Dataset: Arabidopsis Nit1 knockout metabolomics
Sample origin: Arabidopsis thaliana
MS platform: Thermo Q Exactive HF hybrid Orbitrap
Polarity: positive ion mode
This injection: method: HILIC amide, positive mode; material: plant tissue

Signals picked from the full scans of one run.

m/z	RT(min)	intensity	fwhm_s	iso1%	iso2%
61.0399	0.05	1.2e6	1	-	-
118.0653	0.06	2.0e6	4	-	-
61.0400	0.06	1.5e6	5	-	-
88.0759	0.10	3.7e6	3	-	-
118.0654	0.10	1.5e6	3	-	-
61.0400	0.14	1.5e6	3	-	-
88.0758	0.15	3.6e6	3	-	-
92.0370	0.16	1.0e6	2	-	-
146.0636	0.17	3.6e6	23	-	-
144.9824	0.17	2.7e6	1	-	-
61.0399	0.23	1.4e6	6	-	-
130.0501	0.28	1.0e6	5	-	-
61.0400	0.31	1.4e6	2	-	-
61.0399	0.34	1.5e6	2	-	-
88.0758	0.37	3.8e6	17	-	-
61.0400	0.38	1.4e6	2	-	-
61.0400	0.43	1.3e6	3	-	-
118.0654	0.43	1.6e6	2	-	-
130.0501	0.43	1.0e6	6	-	-
130.0502	0.46	1.1e6	4	-	-
146.9805	0.47	1.3e6	43	-	-
61.0401	0.50	1.3e6	2	-	-
61.0400	0.52	1.3e6	3	-	-
88.0759	0.54	3.7e6	8	-	-
146.0636	0.54	3.5e6	12	-	-
144.9824	0.54	2.8e6	23	-	-
163.1331	0.54	2.5e6	10	-	-
61.0400	0.54	1.3e6	1	-	-
130.0501	0.54	1.1e6	10	-	-
92.0371	0.54	1.0e6	4	-	-
61.0399	0.57	1.3e6	3	-	-
88.0758	0.63	3.8e6	3	-	-
61.0400	0.66	1.4e6	5	-	-
92.0371	0.66	1.1e6	5	7	-
118.0655	0.68	1.4e6	2	-	-
118.0653	0.69	1.8e6	2	-	-
130.0501	0.71	1.0e6	2	-	-
88.0759	0.71	3.7e6	7	-	-
61.0400	0.72	1.4e6	2	-	-
144.9824	0.73	2.8e6	18	-	-
